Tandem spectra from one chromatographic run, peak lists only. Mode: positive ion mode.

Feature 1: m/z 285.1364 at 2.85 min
strong (>30%): 96.0987 97.9730 103.0758 107.0434 109.0636 121.1030 149.1046 171.0264 180.0959 182.9729 191.1109 194.0854 209.0843 213.1279 225.1187 227.0843 233.0857 242.2160 247.1360 249.0400 249.1185 254.1299 261.1865 265.1403 266.0800 267.1165 267.1551 269.1014

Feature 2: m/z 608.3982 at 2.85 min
strong (>30%): 267.1566 365.1365
medium (5-30%): 127.0893 133.0870 166.0808 178.1109 187.1490 190.0569 200.0947 245.1521 265.1380 267.0213 268.1648 277.0523 283.1248 317.1780 347.1411 363.1430 365.1980 372.2049 396.1570 519.7470 526.2582 581.9678 589.1606 605.2109 605.6146 606.2076

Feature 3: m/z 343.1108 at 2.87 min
strong (>30%): 163.0750 181.0489
medium (5-30%): 105.0329 107.0846 113.0180 137.0608 148.0044 157.1018 164.0793 182.0527 185.1136 192.0410 199.0616 223.1317 239.1338 263.0968 265.1111 325.0882 341.1542 341.1908
weak (<5%): 106.0448 109.0294 140.0462 183.1101 326.0970 339.0283 341.2651 343.1149

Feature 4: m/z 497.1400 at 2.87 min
strong (>30%): 181.0495
medium (5-30%): 138.0327 153.0508 154.0583 155.0688 182.0516 199.0600 267.1584 325.0898 326.0921 337.1036 343.1032 344.1112
weak (<5%): 97.0287 142.1447 143.1159 189.0249 282.1354 301.1506 325.1844 334.1187 338.1023 391.1275 394.1532 407.1505 414.7074 434.2124 463.2013

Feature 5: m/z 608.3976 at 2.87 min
strong (>30%): 267.1565
medium (5-30%): 138.0641 171.0680 181.0524 204.9841 205.0952 221.1404 249.1501 265.1403 268.1608 275.1328 283.0412 307.0168 335.2098 365.1379 366.1410 368.1538 371.6642 403.2204 427.2184 485.2955 492.1340 567.5397 591.3586 592.3580 593.3676 605.2513 606.0870

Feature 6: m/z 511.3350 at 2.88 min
strong (>30%): 181.0492 267.1567 268.1581
medium (5-30%): 84.0842 91.0543 110.0407 151.0336 152.1548 153.0558 167.0353 191.1466 199.0611 225.0766 241.0663 247.1016 251.1214 251.1719 253.1040 267.2000 269.1642 286.1370 310.1077 343.1008 344.1090 354.1179 415.2421 419.1970 469.7284

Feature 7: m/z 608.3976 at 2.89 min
strong (>30%): 267.1564 591.3574
medium (5-30%): 111.0441 126.0604 127.0423 133.0879 177.1113 221.1366 241.0108 247.0787 265.1631 268.1591 277.0920 309.1657 309.1891 365.1355 375.0912 430.2113 433.1624 441.2674 547.3287 552.3063 592.3595 593.3594 605.4630 605.5413 605.6711 606.3340

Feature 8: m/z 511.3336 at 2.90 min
strong (>30%): 267.1569
medium (5-30%): 110.0354 110.0699 123.0405 143.1159 151.0358 152.0812 159.0943 171.0673 181.0494 199.0569 203.0644 208.0987 241.0910 265.1371 268.1595 274.0852 279.1212 285.1142 343.0994 347.1746 348.1681 348.2126 353.6505 392.1861 411.3336 456.7710 509.2619

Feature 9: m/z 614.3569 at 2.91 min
strong (>30%): 97.0326 115.0520 179.0648 181.0898 211.0085 225.0873 227.0591 229.0690 235.0904 263.0821 267.1602 269.1667 291.1516 297.0656 315.0359 355.1813 367.1855 367.2122 374.2137 389.1797 397.2302 444.1414 447.1550 452.2525 517.0942 543.7979 606.2998 608.7010

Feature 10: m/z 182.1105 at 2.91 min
strong (>30%): 163.1327
medium (5-30%): 107.0710 141.9587 164.1363
weak (<5%): 97.9652 128.0617 159.9682 160.0763 163.0294 178.9983

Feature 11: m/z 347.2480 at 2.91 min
strong (>30%): 185.1144
medium (5-30%): 133.0698 137.0604 145.0650 163.0761 186.1172 295.1352 327.1550
weak (<5%): 105.0350 121.0636 122.0353 123.0427 131.0475 138.0652 147.0831 256.1370 281.0744 299.0946 301.0747 301.1092 322.9975

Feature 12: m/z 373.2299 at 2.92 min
strong (>30%): 193.1581 211.1690
medium (5-30%): 109.1002 119.0847 121.1010 123.0791 129.0717 133.0998 135.1172 137.0959 138.0968 151.1134 151.1497 175.1477 176.1463 185.1147 191.1437 192.1463 209.1530 212.1718 245.0747 319.1925
weak (<5%): 115.0520 158.9965 186.1195 194.1675 299.1183 337.1122

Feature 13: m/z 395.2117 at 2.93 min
strong (>30%): 133.0847 185.1146 264.1333 393.1882
medium (5-30%): 97.0326 121.0636 132.0477 151.0361 160.1015 166.0882 168.0699 177.1437 191.0972 194.9839 209.0513 209.1181 221.1375 227.0933 227.1502 243.1545 245.0774 252.1244 258.1072 272.1072 317.8795 324.1025 328.6751 371.1814

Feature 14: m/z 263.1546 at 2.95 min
strong (>30%): 125.0969 171.1011 205.0855 209.1543 227.1269 245.1379
medium (5-30%): 81.0600 91.0571 107.0857 109.0981 115.0551 117.0715 126.1010 129.0660 135.0782 151.0762 153.0897 166.0885 168.0390 172.1057 173.0600 179.0009 189.1139 210.1586 227.1627 228.1311 246.1446 246.2211

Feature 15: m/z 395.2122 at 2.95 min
strong (>30%): 264.1400 393.1881
medium (5-30%): 110.9729 126.9683 129.0536 133.0824 133.1026 153.0906 175.0938 185.1143 205.0868 219.1492 227.0484 233.1070 251.0585 264.0892 265.0594 280.0754 282.1255 287.1435 292.1991 299.1494 307.1318 329.1620 359.1794 373.1453 381.1339 393.3642

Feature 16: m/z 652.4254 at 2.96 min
strong (>30%): 337.1043 635.3834
medium (5-30%): 100.9632 133.0866 151.0458 175.0741 177.1139 181.0540 209.0483 221.1413 227.0153 247.1610 255.0784 263.1594 279.1677 285.1328 305.1315 307.1508 309.1633 309.1973 338.1075 395.2072 462.6751 515.7297 587.9836 591.3563 636.3855 650.3698

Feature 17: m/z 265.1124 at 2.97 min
strong (>30%): 99.0465 117.0703 125.0956 132.0637 145.0607 156.0624 173.0589 190.0626 191.1054 197.1190 203.0699 205.0867 206.0888 209.1149 217.0854 227.0393 227.1274 229.1454 245.1370 250.0859 263.1247
medium (5-30%): 102.0458 115.0551 125.0600 195.0699 227.0616 235.0995 249.1631

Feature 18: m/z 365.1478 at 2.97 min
strong (>30%): 86.9783 107.0887 117.0718 126.0313 133.0839 141.0556 150.0748 179.0674 185.1199 197.0800 200.0835 202.0994 204.0856 218.1378 235.2031 236.1331 239.1039 247.0610 264.0827 299.1252 317.0258 321.1598 327.2168 348.1680 349.1945 362.6988 363.1479 363.1792

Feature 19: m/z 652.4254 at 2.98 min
strong (>30%): 337.1047 338.1083 635.3854
medium (5-30%): 177.1131 179.1046 181.0576 186.1004 188.0748 205.0825 208.0728 219.1167 249.9884 281.1340 307.1508 309.1747 336.8899 339.1172 339.1773 367.1739 367.2202 375.1603 469.1596 473.1343 483.3039 591.2905 595.2471 636.3887 650.2834

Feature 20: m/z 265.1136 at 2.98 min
strong (>30%): 145.0613 155.0607 173.0609 190.0611 203.0713 205.0857 209.1176 217.0871 231.1349 263.0823
medium (5-30%): 97.0698 102.0448 103.0543 115.0551 116.0630 128.0610 132.0888 139.0493 147.0432 161.0588 167.1072 175.0346 185.1297 206.0864 218.0908 235.0984 249.1503 261.1345

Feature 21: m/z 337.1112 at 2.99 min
strong (>30%): 177.1119 245.1316 335.1424 335.1798
medium (5-30%): 105.0370 105.0675 122.0654 124.0814 133.0876 151.0384 155.9252 185.1118 186.9667 192.0244 202.0117 205.0666 206.9072 211.1499 221.0775 221.1344 225.1707 235.0933 245.0555 250.0607 264.1343 283.1911 322.8865 334.1803

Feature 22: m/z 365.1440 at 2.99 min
strong (>30%): 110.0678 111.0713 123.0360 147.9632 148.0504 149.1337 159.1343 169.0870 175.0751 177.1039 180.0851 185.1120 193.0839 199.1115 202.1050 213.0785 217.0995 218.1302 236.1405 243.1033 258.0656 270.1003 272.1497 303.0892 309.2224 326.2350 362.2000 363.1463

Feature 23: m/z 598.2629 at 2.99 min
strong (>30%): 205.0859 235.0942 265.1065 401.1584
medium (5-30%): 123.0426 167.0725 169.1102 181.0470 182.0637 189.0532 190.0633 202.0767 207.0645 217.0867 247.0918 260.0881 283.1510 337.1089 343.1018 348.6912 351.1179 383.1494 385.1344 404.1350 419.1730 433.6573 435.5307 444.1621

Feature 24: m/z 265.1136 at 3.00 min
strong (>30%): 115.0543 173.0612 190.0610 205.0858 209.1163 217.0865 249.1499 263.0815
medium (5-30%): 101.0631 102.0454 107.0475 117.0709 121.9029 130.0409 144.0582 145.0628 147.0406 167.1075 174.0663 187.0754 191.1438 203.0698 206.0878 218.0905 235.1000 247.0921 249.1152 263.1257

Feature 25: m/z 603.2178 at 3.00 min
strong (>30%): 191.0366 245.0679 265.1095 337.1016 365.1329 383.1508 415.1653
medium (5-30%): 145.0633 156.0841 160.0511 173.0526 181.0549 185.0522 219.1077 267.1154 293.1274 306.1254 317.1353 318.1772 345.1324 353.1045 393.6953 401.1587 403.1666 416.1672 444.1663 566.3227 601.2165

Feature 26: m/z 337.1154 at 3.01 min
strong (>30%): 109.0750 117.0739 141.0918 145.0633 153.0659 156.1139 159.9932 174.9803 175.1145 190.0650 191.0256 192.0244 195.0809 199.0918 201.0351 202.0258 205.0821 211.0483 211.0955 217.9674 244.0885 245.1432 268.0977 268.1530 319.1726 335.1508 335.1609 335.1809

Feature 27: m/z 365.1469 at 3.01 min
strong (>30%): 95.0840 100.9731 103.0374 105.0329 117.0718 123.1176 124.0548 133.0869 146.0996 155.0748 167.1072 179.0061 198.0692 201.0717 215.1732 227.1411 234.9835 243.1019 243.1513 251.2018 286.0830 291.1428 292.2090 309.2258 310.2062 326.2336 344.2575 361.1866

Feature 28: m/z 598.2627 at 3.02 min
strong (>30%): 173.0597 205.0860 265.1070 266.1087 383.1503
medium (5-30%): 97.0267 158.0376 167.0702 180.0832 181.0437 190.0636 202.0569 217.0849 218.0890 235.0971 236.0982 247.0923 267.1139 294.0813 351.1197 351.1747 384.1506 401.1588 402.1638 413.2670 415.1592 419.1694 511.0218

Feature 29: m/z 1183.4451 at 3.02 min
strong (>30%): 603.2039 604.2051
medium (5-30%): 266.1135 440.1398 442.1456 605.2103
weak (<5%): 101.0351 107.0516 205.0816 245.0772 250.0606 308.0940 351.1458 356.2423 387.1190 401.0154 411.1571 419.1747 441.1519 458.1527 598.2457 606.2021 864.0601 890.2930 890.7854 891.3314 970.6638

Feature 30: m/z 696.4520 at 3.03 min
strong (>30%): 133.0849 679.4028 680.4139
medium (5-30%): 131.0647 177.1091 221.1380 245.0659 266.1685 267.0926 267.1641 309.1892 323.1412 329.8438 336.0838 336.9117 371.2386 374.2327 409.2235 415.1664 482.8012 502.7986 505.2178 509.1596 511.2125 641.0833 680.3386 681.4195 682.4094

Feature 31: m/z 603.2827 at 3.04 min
strong (>30%): 209.0487 227.0587 245.0690 415.1646
medium (5-30%): 190.0635 191.0386 205.0808 209.0806 228.0660 246.0676 263.0814 337.0993 365.1395 416.1669 417.1803 433.1719 563.8602
weak (<5%): 212.1739 264.0852 265.0948 281.0887 317.0893 413.1434 418.1583 481.6703 499.1850 510.1501 553.7881

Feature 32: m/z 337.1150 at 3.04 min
strong (>30%): 102.0662 109.0376 133.0885 135.0806 141.0516 141.0894 154.0835 194.0935 197.0547 201.0266 211.1008 217.0935 221.1491 231.1348 234.0609 235.1207 237.2412 238.0657 245.0648 250.0903 263.1431 283.1524 295.1050 302.1656 309.8904 321.1988 335.1452 335.1857

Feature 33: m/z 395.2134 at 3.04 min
strong (>30%): 149.0972 152.1154 167.0714 177.1127 191.1111 211.0962 393.1887
medium (5-30%): 95.0103 105.0716 107.0886 109.1061 131.0852 166.1243 173.0866 205.0836 209.1266 215.0973 217.0830 233.0721 238.8210 241.0723 250.0700 253.0469 285.1321 300.1368 310.1180 375.2010 384.0932

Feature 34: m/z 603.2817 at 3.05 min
strong (>30%): 415.1638
medium (5-30%): 209.0463 227.0583 245.0687 263.0797 365.1364 416.1635 417.1347
weak (<5%): 181.0501 199.0665 213.0725 245.1363 261.1171 265.1409 337.0993 338.1039 366.1406 393.1992 401.1847 413.2581 417.1671 419.1618 421.1739 433.1678 434.1664

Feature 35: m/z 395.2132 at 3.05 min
strong (>30%): 177.1091 211.0898 393.1880
medium (5-30%): 95.0878 115.0071 121.1011 133.0823 153.0265 156.1064 156.9198 167.0660 171.0314 191.1245 199.1226 200.0974 205.0494 207.0961 209.1496 210.8697 226.1143 229.0838 233.0794 249.0147 300.1436 370.1628 375.2256 377.3275 392.2053

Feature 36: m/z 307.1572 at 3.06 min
strong (>30%): 107.0865 110.0343 110.0760 119.0744 125.0599 129.0715 133.0960 149.0972 153.0216 162.0671 164.0397 168.0620 173.8302 177.1250 179.1072 181.0468 199.0890 218.0760 226.0964 229.1440 231.1196 249.0498 249.1245 267.0666 270.0871 289.1750 291.1303 305.1421

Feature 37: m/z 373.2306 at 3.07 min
strong (>30%): 193.1587 211.1692
medium (5-30%): 109.1011 119.0854 133.1022 135.1161 175.1485 194.1616 212.1726
weak (<5%): 121.1007 136.1191 151.1473

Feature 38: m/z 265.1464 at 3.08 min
strong (>30%): 117.0696 123.0779 128.0581 165.0906 166.1294 167.1077 173.0586 181.0817 184.0744 185.0468 189.1325 191.0624 203.0725 205.0863 209.1190 218.0497 218.0878 245.0586 249.1498
medium (5-30%): 91.0562 109.0646 121.1017 132.0613 145.0647 147.1107 158.9713 167.0610 207.1373

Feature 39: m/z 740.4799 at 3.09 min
strong (>30%): 221.1389 281.1644 337.0979 365.1404 367.2349 396.6755 397.2357 434.7635 498.1419 723.4419 724.4338 728.5804
medium (5-30%): 111.0441 130.0720 193.1613 201.1241 301.1106 356.1524 361.1905 365.1881 395.2120 396.2044 403.7395 429.1547 558.6415 584.7338 627.1686 637.2383

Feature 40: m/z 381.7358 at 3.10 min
strong (>30%): 133.0843 210.1160 232.1304 362.2176 371.2385 373.2134 373.7153 374.2135
medium (5-30%): 119.0507 144.0784 161.0614 166.0905 180.0718 199.1211 203.0757 221.1359 225.1081 233.0644 254.1393 271.1306 272.1071 276.1543 316.1837 362.7219 363.2275 370.7406 379.7493 380.2137

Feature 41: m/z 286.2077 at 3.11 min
strong (>30%): 184.1692 185.1758 209.1161 227.1267
medium (5-30%): 105.0696 125.0956 137.0916 144.1050 150.0748 154.0589 165.0702 167.1098 189.0550 193.0728 201.1169 205.1407 210.0276 217.0731 221.1269 225.0544 227.0602 227.0932 228.1311 253.0850 267.2000 269.1398 269.2057 275.0174

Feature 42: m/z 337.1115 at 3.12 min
strong (>30%): 105.0720 119.0463 124.9711 131.0678 167.0353 177.0220 182.0462 188.0776 191.0999 205.0581 209.1238 225.0842 239.0915 247.1703 249.1278 256.0319 266.1026 281.1310 286.1537 290.0956 299.0720 299.1286 301.1298 301.1541 319.1071 319.1569 329.0825 335.1801

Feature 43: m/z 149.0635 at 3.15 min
strong (>30%): 105.0338 149.0601
medium (5-30%): 106.0368
weak (<5%): 119.0484 133.1052

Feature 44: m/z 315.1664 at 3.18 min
strong (>30%): 107.0489 133.0650 149.0592
medium (5-30%): 105.0332 105.0695 110.0719 131.1034 137.0962 141.0634 150.0617 169.0740 171.0575 189.1631 199.0834 202.0767 203.1776 206.1186 217.1170 230.0701 232.0668 241.1897 261.1891 279.1384 281.1708 282.2012 291.0730 296.1512 297.1511

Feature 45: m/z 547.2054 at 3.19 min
strong (>30%): 337.1048
medium (5-30%): 181.0490 233.0786 234.0853 337.1673 338.1061
weak (<5%): 98.9772 117.0352 132.1002 149.0632 153.0635 185.0815 199.0554 271.0782 288.2224 327.1016 335.1005 339.1109 341.1254 351.0825 362.6504 368.1384 445.1473 448.1096 508.5169 534.5044 535.5023 540.9961

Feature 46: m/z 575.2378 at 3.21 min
strong (>30%): 365.1356
medium (5-30%): 146.0323 181.0442 191.0476 197.0090 233.0781 333.3122 363.0284 365.1877 366.1395 381.0484
weak (<5%): 105.0334 183.0562 194.9254 209.0685 224.0384 231.0653 249.1528 252.1337 285.0784 333.1416 381.1298 382.2251 391.2020 402.1109 423.0040 423.2657 472.1443

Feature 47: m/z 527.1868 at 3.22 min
strong (>30%): 181.0496
medium (5-30%): 123.0427 125.0579 152.0689 153.0549 154.0612 182.0533 185.0820 189.0905 199.0599 207.0988 229.0750 275.0899 319.0929 321.1241 325.0923 326.0999 333.1235 343.1030 344.1035 525.3027
weak (<5%): 140.0475 144.9963 148.0673 155.0715 260.0882 283.0290 414.2054

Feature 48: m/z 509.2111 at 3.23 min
strong (>30%): 181.0487 343.1042
medium (5-30%): 121.0391 149.0948 153.0539 153.1250 162.1279 168.0235 169.0585 170.0786 178.9929 186.0978 212.9740 229.1214 233.0762 243.1203 259.0919 268.1628 272.0120 299.1506 302.9854 316.1059 317.0662 323.1331 325.0941 341.1328 407.1303 507.1892

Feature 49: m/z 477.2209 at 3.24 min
strong (>30%): 233.0788 279.1366 297.1494 298.1521
medium (5-30%): 105.0370 145.0490 151.0433 192.1099 200.0809 211.0776 220.1008 222.1468 223.0731 236.0825 251.1050 265.1363 266.1373 267.1194 267.1559 280.1448 281.1210 283.0378 314.0977 315.1653 366.1841 371.6564 457.2171 474.3027

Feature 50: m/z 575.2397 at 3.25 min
strong (>30%): 365.1365
medium (5-30%): 132.1528 149.0584 171.0368 177.1384 181.0458 222.1023 243.0118 261.1164 302.1001 337.1119 339.1307 354.1627 365.2373 366.1380 367.1370 367.2120 411.1439 435.9375 468.2256 519.2846 534.3207 567.8315 573.2281
weak (<5%): 195.1198 225.0484 233.0249 337.6970

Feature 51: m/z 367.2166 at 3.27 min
strong (>30%): 365.1348
medium (5-30%): 251.1254 252.1255 309.1663 365.1928
weak (<5%): 110.0698 113.0581 121.0986 127.0467 143.0683 182.0757 195.0989 208.1072 215.0187 231.1742 243.1063 281.1010 291.1525 293.1445 309.0581 310.1660 335.1952 341.6912 349.1757 350.2064 351.1888 363.1694 364.1969

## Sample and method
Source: Homo sapiens
Mass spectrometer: maXis
Material: skin swab
Project: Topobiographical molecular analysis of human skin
